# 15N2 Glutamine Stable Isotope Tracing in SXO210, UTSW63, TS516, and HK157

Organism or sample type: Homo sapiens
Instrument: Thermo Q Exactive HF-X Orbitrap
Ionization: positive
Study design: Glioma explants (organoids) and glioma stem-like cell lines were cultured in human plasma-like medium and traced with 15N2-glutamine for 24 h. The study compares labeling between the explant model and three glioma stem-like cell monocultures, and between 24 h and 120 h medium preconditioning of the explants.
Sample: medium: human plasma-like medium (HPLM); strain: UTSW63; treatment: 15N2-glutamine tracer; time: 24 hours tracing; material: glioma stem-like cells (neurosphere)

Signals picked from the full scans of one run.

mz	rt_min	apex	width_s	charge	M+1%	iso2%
72.044	8.23	5.4e4	10	-	-	-
373.974	8.23	4.9e4	7	-	-	-
80.049	8.25	2.4e5	8	-	-	-
377.031	8.25	2.3e5	7	-	-	-
229.979	8.25	2.2e5	9	-	-	-
208.994	8.25	2.2e5	7	-	-	-
186.016	8.25	2.1e5	6	-	-	-
269.127	8.25	2.1e5	9	-	-	-
399.013	8.25	1.7e5	8	-	-	-
362.055	8.25	1.6e5	7	-	-	-
384.037	8.25	1.4e5	5	-	-	-
226.037	8.25	9.6e4	7	-	-	-
400.010	8.25	8.4e4	6	-	-	-
378.028	8.25	8.0e4	8	-	-	-
170.096	8.25	6.0e4	27	-	-	-
210.078	8.25	6.0e4	8	-	-	-
376.086	8.25	5.7e4	8	-	-	-
171.039	8.25	5.1e4	6	-	-	-
345.105	8.25	4.9e4	7	-	-	-
581.025	8.25	4.6e4	6	-	-	-
268.131	8.25	3.8e4	7	-	-	-
360.148	8.25	3.8e4	9	-	-	-
147.076	8.25	3.2e4	10	-	-	-
381.078	8.27	2.4e5	20	-	-	-
383.040	8.27	2.4e5	6	-	-	-
414.987	8.27	1.7e5	6	-	-	-
223.971	8.27	1.5e5	8	-	-	-
370.002	8.27	1.3e5	6	-	-	-
230.976	8.27	9.4e4	6	-	-	-
415.984	8.27	7.8e4	5	-	-	-
374.094	8.27	7.6e4	5	-	-	-
393.005	8.27	7.5e4	6	-	-	-
478.095	8.27	7.3e4	7	-	-	-
420.995	8.27	6.6e4	8	-	-	-
246.950	8.27	3.9e4	6	-	-	-
245.953	8.29	1.5e5	9	-	-	-
436.969	8.29	5.7e4	7	-	-	-
162.075	8.31	9.5e4	10	-	-	-
358.120	8.31	8.0e4	6	-	-	-
366.107	8.31	7.1e4	23	-	-	-
128.070	8.31	4.4e4	17	-	-	-
144.065	8.33	5.8e4	13	-	-	-
244.932	8.35	3.8e4	19	-	-	-
274.957	8.35	3.0e4	14	-	-	-
178.035	8.35	1.9e4	29	-	-	-
511.094	8.37	1.3e5	9	-	-	-
512.091	8.37	9.8e4	9	-	-	-
291.067	8.37	5.4e4	6	-	-	-
533.076	8.37	4.9e4	11	-	-	-
104.112	8.37	3.9e4	9	-	-	-
549.050	8.37	2.9e4	8	-	-	-
166.051	8.37	2.8e4	29	-	-	-
273.922	8.37	2.7e4	6	-	-	-
200.987	8.37	2.6e4	5	-	-	-
364.865	8.37	2.3e4	8	-	-	-
228.036	8.37	1.9e4	11	-	-	-
112.050	8.39	1.5e5	9	-	-	-
199.990	8.39	1.3e5	7	-	-	-
215.964	8.39	1.0e5	8	-	-	-
113.047	8.39	9.9e4	8	-	-	-
179.005	8.39	7.8e4	7	-	-	-
104.087	8.39	7.3e4	7	-	-	-
330.045	8.39	6.8e4	6	-	-	-
74.023	8.39	5.9e4	7	-	-	-
491.105	8.39	5.8e4	9	-	-	-
194.979	8.39	5.6e4	6	-	-	-
231.937	8.39	5.0e4	6	-	-	-
89.036	8.39	4.6e4	7	-	-	-
82.945	8.39	4.0e4	21	-	-	-
518.898	8.39	3.9e4	13	-	-	-
116.034	8.39	3.6e4	7	-	-	-
432.067	8.39	3.3e4	5	-	-	-
528.065	8.39	3.2e4	8	-	-	-
156.980	8.39	3.1e4	27	-	-	-
216.961	8.39	3.1e4	5	-	-	-
156.990	8.39	1.9e4	8	-	-	-
74.097	8.41	7.0e4	17	-	-	-
464.080	8.41	4.9e4	6	-	-	-
209.956	8.41	4.5e4	7	-	-	-
253.084	8.41	4.4e4	11	-	-	-
508.044	8.41	3.7e4	8	-	-	-
97.028	8.41	3.5e4	13	-	-	-
208.934	8.41	3.5e4	10	-	-	-
308.063	8.41	3.5e4	6	-	-	-
264.039	8.41	3.0e4	9	-	-	-
530.026	8.41	2.8e4	5	-	-	-
721.017	8.41	2.4e4	9	-	-	-
328.159	8.41	1.9e4	8	-	-	-
416.859	8.41	1.9e4	12	-	-	-
98.918	8.43	5.7e4	14	-	-	-
431.071	8.43	4.0e4	8	-	-	-
162.899	8.43	3.1e4	12	-	-	-
105.104	8.43	2.5e4	14	-	-	-
309.060	8.43	2.3e4	7	-	-	-
390.876	8.43	1.9e4	11	-	-	-
278.112	8.45	1.0e5	7	-	-	-
338.882	8.45	8.1e4	18	-	-	-
322.909	8.45	6.4e4	18	-	-	-
328.080	8.45	4.1e4	11	-	-	-
278.902	8.45	3.3e4	15	-	-	-
300.094	8.45	3.1e4	7	-	-	-
319.875	8.45	2.7e4	15	-	-	-
727.024	8.45	2.6e4	9	-	-	-
321.872	8.45	2.5e4	6	-	-	-
357.019	8.45	2.4e4	8	-	-	-
428.936	8.45	2.4e4	9	-	-	-
305.898	8.45	2.4e4	12	-	-	-
296.101	8.45	2.0e4	13	-	-	-
80.954	8.45	1.9e4	11	-	-	-
375.007	8.47	2.2e5	11	1	11	-
372.070	8.47	1.7e5	11	-	-	-
661.078	8.47	7.6e4	8	-	-	-
349.006	8.47	6.8e4	8	-	-	-
305.016	8.47	6.3e4	7	-	-	-
287.054	8.47	6.1e4	12	-	-	-
412.963	8.47	5.9e4	11	-	-	-
683.062	8.47	5.4e4	6	-	-	-
382.875	8.47	5.2e4	16	-	-	-
349.054	8.47	5.1e4	9	-	-	-
396.989	8.47	4.4e4	9	-	-	-
337.048	8.47	4.3e4	14	-	-	-
390.080	8.47	3.9e4	8	-	-	-
705.043	8.47	3.5e4	7	-	-	-
120.065	8.47	3.4e4	23	-	-	-
368.000	8.47	2.8e4	12	-	-	-
513.943	8.47	2.5e4	18	-	-	-
442.855	8.47	2.4e4	13	-	-	-
396.914	8.47	2.3e4	9	-	-	-
514.109	8.47	2.1e4	14	-	-	-
390.981	8.49	1.7e5	11	1	14	-
315.066	8.49	1.4e5	11	1	27	18
80.948	8.49	1.2e5	18	-	-	-
346.019	8.49	6.3e4	12	-	-	-
260.906	8.49	5.5e4	16	-	-	-
335.036	8.49	5.1e4	9	-	-	-
114.892	8.49	3.3e4	13	-	-	-
396.841	8.49	3.0e4	9	-	-	-
374.902	8.49	3.0e4	21	-	-	-
239.063	8.49	3.0e4	7	-	-	-
400.886	8.49	2.7e4	21	-	-	-
184.919	8.49	2.7e4	16	-	-	-
380.867	8.49	2.5e4	7	-	-	-
337.886	8.49	2.4e4	13	-	-	-
336.846	8.49	2.4e4	15	-	-	-
360.865	8.49	2.3e4	6	-	-	-
166.086	8.49	2.3e4	13	-	-	-
468.852	8.49	2.2e4	9	-	-	-
230.916	8.49	2.0e4	6	-	-	-
217.081	8.51	1.2e5	6	-	-	-
112.895	8.51	9.6e4	19	-	-	-
205.081	8.51	6.0e4	9	-	-	-
254.979	8.51	5.3e4	20	-	-	-
398.849	8.51	4.9e4	11	-	-	-
195.961	8.51	3.0e4	16	-	-	-
294.876	8.51	2.6e4	14	-	-	-
406.955	8.51	2.6e4	15	-	-	-
452.879	8.51	2.4e4	15	-	-	-
432.084	8.51	2.2e4	30	-	-	-
304.898	8.52	9.1e4	16	-	-	-
161.977	8.52	4.4e4	26	-	-	-
375.936	8.52	3.7e4	9	-	-	-
370.120	8.52	2.4e4	19	-	-	-
190.070	8.56	1.0e5	7	-	-	-
494.043	8.56	8.6e4	11	-	-	-
145.097	8.56	3.6e4	20	-	-	-
499.056	8.56	2.4e4	8	-	-	-
510.018	8.56	2.4e4	12	-	-	-
124.024	8.56	2.4e4	20	-	-	-
213.123	8.56	2.4e4	16	-	-	-
108.044	8.56	2.2e4	26	-	-	-
223.945	8.58	2.2e5	12	-	-	-
207.971	8.58	2.1e5	12	-	-	-
241.984	8.58	1.9e5	12	-	-	-
212.052	8.58	1.8e5	6	-	-	-
472.061	8.58	1.4e5	9	-	-	-
263.966	8.58	9.4e4	12	-	-	-
345.958	8.58	7.3e4	11	-	-	-
257.958	8.58	5.0e4	13	-	-	-
516.025	8.58	4.8e4	8	-	-	-
228.026	8.58	4.7e4	7	-	-	-
241.030	8.58	3.9e4	7	-	-	-
213.049	8.58	3.8e4	6	-	-	-
380.937	8.58	3.6e4	6	-	-	-
323.976	8.58	3.2e4	6	-	-	-
445.917	8.58	2.9e4	12	-	-	-
246.155	8.58	2.6e4	11	-	-	-
324.044	8.58	2.4e4	6	-	-	-
316.082	8.58	2.0e4	12	-	-	-
327.008	8.60	1.5e5	8	-	-	-
348.990	8.60	1.2e5	7	-	-	-
364.993	8.60	1.1e5	8	-	-	-
364.963	8.60	1.1e5	8	-	-	-
342.982	8.60	9.1e4	7	-	-	-
468.965	8.60	8.1e4	8	-	-	-
343.011	8.60	6.5e4	9	-	-	-
490.947	8.60	5.9e4	8	-	-	-
386.974	8.60	5.5e4	7	-	-	-
124.937	8.60	4.7e4	13	-	-	-
379.941	8.60	4.3e4	11	-	-	-
506.922	8.60	4.1e4	8	-	-	-
361.931	8.60	3.6e4	8	-	-	-
450.955	8.60	3.0e4	8	-	-	-
238.971	8.60	2.8e4	9	-	-	-
167.979	8.60	2.5e4	11	-	-	-
386.946	8.60	2.4e4	6	-	-	-
72.081	8.60	2.2e4	28	-	-	-
344.961	8.60	1.9e4	12	-	-	-
305.026	8.62	1.6e5	7	-	-	-
220.003	8.62	1.1e5	14	-	-	-
277.138	8.62	1.0e5	7	-	-	-
239.919	8.62	9.0e4	13	-	-	-
369.007	8.62	5.6e4	8	-	-	-
367.940	8.62	3.9e4	7	-	-	-
203.962	8.62	3.9e4	11	-	-	-
466.019	8.62	3.5e4	6	-	-	-
297.081	8.62	3.2e4	17	-	-	-
446.983	8.62	3.1e4	8	-	-	-
82.052	8.62	3.0e4	28	-	-	-
198.943	8.62	2.8e4	8	-	-	-
263.938	8.62	2.8e4	12	-	-	-
380.966	8.62	2.6e4	6	-	-	-
205.034	8.64	9.4e4	11	-	-	-
141.995	8.64	6.2e4	13	-	-	-
279.940	8.64	6.0e4	13	-	-	-
239.069	8.64	3.4e4	7	-	-	-
402.947	8.64	2.6e4	6	-	-	-
139.987	8.64	2.5e4	27	-	-	-
142.017	8.64	2.2e4	8	-	-	-
120.966	8.66	1.2e5	12	-	-	-
217.937	8.66	9.1e4	11	-	-	-
363.968	8.66	5.5e4	14	-	-	-
339.948	8.66	4.6e4	13	-	-	-
487.026	8.66	3.9e4	9	-	-	-
255.063	8.66	3.1e4	7	-	-	-
383.913	8.66	2.8e4	9	-	-	-
142.058	8.66	2.7e4	9	-	-	-
423.935	8.66	1.9e4	12	-	-	-
509.008	8.68	4.3e4	7	-	-	-
142.035	8.68	3.5e4	12	-	-	-
599.090	8.68	3.2e4	8	-	-	-
389.971	8.68	3.1e4	8	-	-	-
344.013	8.68	2.7e4	6	-	-	-
524.018	8.70	3.7e4	6	-	-	-
112.112	8.70	3.4e4	31	-	-	-
383.964	8.70	3.3e4	9	-	-	-
405.945	8.70	3.1e4	8	-	-	-
169.133	8.70	2.4e4	16	-	-	-
324.000	8.70	2.4e4	7	-	-	-
421.172	8.70	2.3e4	8	-	-	-
157.108	8.70	2.3e4	25	-	-	-
228.195	8.70	2.0e4	11	-	-	-
458.073	8.72	1.9e5	9	-	-	-
480.055	8.72	1.8e5	10	-	-	-
400.139	8.72	1.2e5	14	-	-	-
302.018	8.72	5.8e4	9	-	-	-
518.010	8.72	5.5e4	9	-	-	-
344.981	8.72	4.0e4	5	-	-	-
539.992	8.72	3.7e4	8	-	-	-
263.060	8.72	3.1e4	7	-	-	-
125.107	8.72	3.1e4	31	-	-	-
122.083	8.72	3.0e4	6	-	-	-
314.145	8.72	2.8e4	16	-	-	-
179.987	8.72	2.8e4	30	-	-	-
151.096	8.72	2.0e4	22	-	-	-
322.999	8.72	2.0e4	9	-	-	-
110.071	8.74	1.1e5	50	-	-	-
496.029	8.74	7.8e4	13	-	-	-
502.036	8.74	7.5e4	9	-	-	-
541.081	8.74	6.4e4	8	-	-	-
367.990	8.74	6.0e4	10	-	-	-
616.973	8.74	4.4e4	6	-	-	-
173.020	8.74	3.8e4	6	-	-	-
416.985	8.74	3.7e4	8	-	-	-
214.983	8.74	3.7e4	29	-	-	-
406.984	8.74	3.6e4	5	-	-	-
693.039	8.74	3.5e4	5	-	-	-
558.031	8.74	3.0e4	8	-	-	-
268.102	8.74	2.9e4	16	-	-	-
334.081	8.74	2.9e4	6	-	-	-
550.123	8.74	2.6e4	7	-	-	-
200.968	8.74	2.0e4	8	-	-	-
203.052	8.76	1.8e5	7	-	-	-
136.061	8.76	1.7e5	6	-	-	-
655.083	8.76	8.6e4	7	-	-	-
633.101	8.76	4.5e4	5	-	-	-
647.090	8.76	3.8e4	7	-	-	-
672.939	8.76	3.5e4	7	-	-	-
329.007	8.76	3.4e4	6	-	-	-
195.122	8.76	3.0e4	31	-	-	-
122.106	8.76	2.8e4	7	-	-	-
79.262	8.76	2.7e4	7	-	-	-
235.992	8.78	2.0e5	7	-	-	-
250.092	8.78	1.5e5	22	1	16	-
257.974	8.78	7.1e4	8	-	-	-
514.083	8.78	4.7e4	7	-	-	-
519.099	8.78	3.8e4	7	-	-	-
677.066	8.78	3.3e4	5	-	-	-
615.977	8.78	2.1e4	5	-	-	-
220.018	8.80	2.3e5	7	-	-	-
199.034	8.80	6.5e4	7	-	-	-
251.966	8.80	5.5e4	5	-	-	-
221.016	8.80	5.4e4	5	-	-	-
215.007	8.80	5.4e4	6	-	-	-
242.000	8.80	5.0e4	6	-	-	-
401.138	8.80	5.0e4	20	-	-	-
232.060	8.80	4.6e4	17	-	-	-
224.063	8.80	2.2e4	7	-	-	-
550.071	8.82	2.2e5	7	1	21	-
152.022	8.82	1.5e5	7	-	-	-
224.829	8.82	1.1e5	8	-	-	-
572.053	8.82	1.1e5	6	-	-	-
588.026	8.82	9.4e4	9	-	-	-
176.055	8.82	9.0e4	6	-	-	-
245.112	8.82	8.0e4	5	-	-	-
761.105	8.82	6.9e4	5	-	-	-
194.102	8.82	6.9e4	12	-	-	-
375.042	8.82	6.3e4	7	-	-	-
275.951	8.82	6.1e4	10	-	-	-
227.062	8.82	5.6e4	13	-	-	-
327.975	8.82	5.4e4	8	-	-	-
176.091	8.82	5.2e4	7	-	-	-
251.089	8.82	3.2e4	16	-	-	-
123.979	8.82	3.0e4	6	-	-	-
317.159	8.82	3.0e4	9	-	-	-
564.059	8.82	2.3e4	7	-	-	-
231.987	8.84	2.4e5	8	-	-	-
136.061	8.84	1.6e5	5	-	-	-
261.029	8.84	1.5e5	12	-	-	-
566.045	8.84	1.4e5	9	-	-	-
353.060	8.84	1.2e5	7	-	-	-
88.021	8.84	1.1e5	16	-	-	-
245.056	8.84	9.6e4	12	-	-	-
269.943	8.84	8.2e4	8	-	-	-
271.090	8.84	7.8e4	6	-	-	-
195.016	8.84	7.5e4	8	-	-	-
293.990	8.84	7.3e4	6	-	-	-
259.978	8.84	7.1e4	5	-	-	-
194.032	8.84	5.5e4	7	-	-	-
257.041	8.84	5.2e4	8	-	-	-
739.124	8.84	5.1e4	6	-	-	-
164.929	8.84	5.1e4	9	-	-	-
325.041	8.84	4.9e4	9	-	-	-
264.120	8.84	4.8e4	8	-	-	-
223.080	8.84	4.0e4	15	-	-	-
276.154	8.84	3.4e4	10	-	-	-
347.024	8.84	3.2e4	16	-	-	-
115.094	8.84	3.2e4	7	-	-	-
210.133	8.85	2.3e5	38	-	-	-
324.058	8.85	1.5e5	10	-	-	-
213.039	8.85	1.4e5	7	-	-	-
312.001	8.85	1.2e5	8	-	-	-
198.088	8.85	1.1e5	15	-	-	-
335.072	8.85	8.5e4	6	-	-	-
447.066	8.85	7.7e4	9	-	-	-
461.033	8.85	7.6e4	6	-	-	-
467.041	8.85	6.4e4	5	-	-	-
310.085	8.85	6.1e4	9	-	-	-
505.025	8.85	5.9e4	6	-	-	-
298.095	8.85	5.7e4	15	-	-	-
129.065	8.85	5.4e4	17	-	-	-
863.084	8.85	4.3e4	8	-	-	-
638.024	8.85	4.2e4	7	-	-	-
229.021	8.85	3.4e4	17	-	-	-
214.098	8.85	2.7e4	7	-	-	-
112.050	8.87	2.2e5	9	-	-	-
325.054	8.87	2.0e5	8	-	-	-
113.047	8.87	1.4e5	7	-	-	-
212.101	8.87	1.1e5	9	-	-	-
258.109	8.87	1.1e5	5	-	-	-
616.042	8.87	1.0e5	7	-	-	-
841.103	8.87	9.9e4	6	1	65	-
106.107	8.87	8.4e4	10	-	-	-
448.062	8.87	8.1e4	8	-	-	-
819.121	8.87	7.6e4	7	1	61	-
100.112	8.87	7.5e4	19	-	-	-
94.045	8.87	5.2e4	37	-	-	-
568.042	8.87	3.8e4	7	-	-	-
345.086	8.87	3.8e4	15	-	-	-
166.086	8.87	3.5e4	10	-	-	-
141.113	8.89	2.4e5	60	-	-	-
224.830	8.89	1.2e5	8	-	-	-
346.039	8.89	1.1e5	7	-	-	-
98.060	8.89	8.0e4	12	-	-	-
326.052	8.89	7.2e4	6	-	-	-
235.091	8.89	5.7e4	12	-	-	-
134.026	8.89	5.4e4	8	-	-	-
159.076	8.89	5.0e4	9	-	-	-
179.048	8.89	3.5e4	7	-	-	-
157.080	8.89	3.3e4	19	-	-	-
149.058	8.89	3.2e4	20	-	-	-
77.580	8.89	2.3e4	9	-	-	-
309.087	8.91	1.8e5	14	-	-	-
145.062	8.91	1.8e5	10	-	-	-
263.086	8.91	1.6e5	12	1	20	-
213.097	8.91	1.4e5	10	-	-	-
403.130	8.91	1.2e5	14	-	-	-
213.048	8.91	1.1e5	7	-	-	-
347.036	8.91	8.3e4	8	-	-	-
149.070	8.91	7.7e4	17	-	-	-
394.963	8.91	7.6e4	9	-	-	-
